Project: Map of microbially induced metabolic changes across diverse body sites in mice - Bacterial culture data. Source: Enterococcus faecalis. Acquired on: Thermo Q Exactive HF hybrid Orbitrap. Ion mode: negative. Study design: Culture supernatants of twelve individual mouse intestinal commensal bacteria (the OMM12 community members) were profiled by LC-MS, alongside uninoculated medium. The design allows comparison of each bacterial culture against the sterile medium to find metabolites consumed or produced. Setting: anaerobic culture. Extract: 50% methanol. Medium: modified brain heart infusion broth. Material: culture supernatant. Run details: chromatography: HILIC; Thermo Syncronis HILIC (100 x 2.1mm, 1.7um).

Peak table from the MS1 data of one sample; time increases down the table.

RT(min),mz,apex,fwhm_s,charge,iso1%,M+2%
6.93,442.892,1.1e5,8,1,7,33
6.93,112.963,1.0e5,5,-,-,-
6.93,458.866,5.5e4,7,-,-,-
6.93,316.873,2.9e4,11,-,-,-
6.93,102.976,1.8e4,6,-,-,-
6.94,596.268,9.1e4,7,1,32,-
6.94,510.879,5.2e4,7,-,-,-
6.94,526.853,3.5e4,7,-,-,-
6.94,159.869,2.8e4,5,-,-,-
6.94,578.866,2.5e4,8,-,-,-
6.94,664.255,2.5e4,7,1,45,-
6.94,527.213,2.0e4,9,-,-,-
6.94,512.876,1.9e4,7,-,-,-
6.94,594.840,1.8e4,8,-,-,-
6.94,474.839,1.4e4,8,-,-,-
6.94,303.971,1.4e4,10,-,-,-
6.94,459.994,1.3e4,9,-,-,-
6.94,214.048,1.3e4,12,-,-,-
6.94,392.006,1.2e4,9,-,-,-
6.95,266.061,9.8e4,7,1,7,-
6.95,334.048,7.1e4,6,1,8,-
6.95,402.035,4.7e4,5,1,12,-
6.95,361.105,4.0e4,7,-,-,-
6.95,470.022,3.5e4,5,-,-,-
6.95,411.990,3.0e4,5,-,-,-
6.95,227.139,2.9e4,25,-,-,-
6.95,224.998,2.8e4,22,-,-,-
6.95,479.978,2.3e4,7,-,-,-
6.95,112.978,1.8e4,3,-,-,-
6.95,216.134,1.5e4,8,-,-,-
6.95,254.161,1.5e4,5,-,-,-
6.95,621.970,1.3e4,5,-,-,-
6.95,646.853,1.3e4,6,-,-,-
6.95,547.965,1.2e4,7,-,-,-
6.96,485.996,1.3e4,6,-,-,-
6.97,130.957,5.3e4,36,-,-,-
6.97,344.003,3.6e4,10,1,14,-
6.97,159.869,3.4e4,2,-,-,-
6.97,605.997,1.5e4,6,-,-,-
6.97,350.022,1.1e4,8,-,-,-
6.98,394.889,1.1e5,21,-,-,-
6.98,536.882,7.9e4,10,-,-,-
6.98,196.946,7.8e4,23,-,-,-
6.98,588.895,6.6e4,10,1,11,-
6.98,604.869,4.3e4,8,1,10,-
6.98,269.111,4.0e4,21,1,13,-
6.98,416.881,3.7e4,12,-,-,-
6.98,292.985,3.6e4,16,-,-,-
6.98,484.868,3.2e4,11,-,-,-
6.98,488.059,2.7e4,22,-,-,-
6.98,410.863,2.5e4,25,-,-,-
6.98,534.065,2.3e4,26,-,-,-
6.98,552.856,2.2e4,11,-,-,-
6.98,656.882,2.1e4,9,-,-,-
6.98,360.972,1.9e4,12,-,-,-
6.98,538.009,1.6e4,7,-,-,-
6.98,337.098,1.5e4,18,-,-,-
6.98,395.955,1.4e4,5,-,-,-
6.98,181.965,1.3e4,5,-,-,-
6.98,602.052,1.3e4,18,-,-,-
6.98,428.959,1.1e4,9,-,-,-
6.99,84.990,8.2e4,22,-,-,-
6.99,348.894,4.2e4,15,-,-,-
6.99,462.876,3.5e4,14,-,-,-
6.99,259.981,3.1e4,5,-,-,-
6.99,327.968,2.9e4,4,-,-,-
6.99,334.176,2.6e4,7,1,21,-
6.99,280.907,2.4e4,20,-,-,-
6.99,672.856,1.8e4,11,-,-,-
6.99,129.975,1.6e4,29,-,-,-
6.99,620.843,1.4e4,9,-,-,-
7.01,344.217,3.8e4,17,1,18,-
7.03,423.017,9.2e4,5,1,14,-
7.03,102.948,8.5e4,15,-,-,-
7.03,416.998,2.4e4,5,-,-,-
7.03,169.069,2.3e4,22,-,-,-
7.03,151.996,1.8e4,25,-,-,-
7.03,263.037,1.7e4,4,-,-,-
7.03,465.001,1.4e4,5,-,-,-
7.03,532.988,1.4e4,4,-,-,-
7.03,116.050,1.4e4,3,-,-,-
7.03,345.001,1.3e4,4,-,-,-
7.04,543.017,6.9e4,5,1,22,-
7.04,329.027,5.6e4,4,1,14,30
7.04,261.040,5.3e4,4,-,-,-
7.04,491.004,5.3e4,5,-,-,-
7.04,429.152,4.5e4,3,1,23,-
7.04,346.062,3.9e4,7,1,17,-
7.04,293.051,3.6e4,5,-,-,-
7.04,349.011,3.6e4,5,-,-,-
7.04,497.140,3.5e4,3,-,-,-
7.04,558.991,3.3e4,5,1,20,-
7.04,611.004,3.1e4,4,-,-,-
7.04,225.063,2.6e4,4,-,-,-
7.04,397.014,2.5e4,4,-,-,-
7.04,488.187,2.0e4,5,-,-,-
7.04,556.174,2.0e4,4,-,-,-
7.04,414.049,1.9e4,7,-,-,-
7.04,626.978,1.8e4,4,-,-,-
7.04,565.127,1.8e4,5,-,-,-
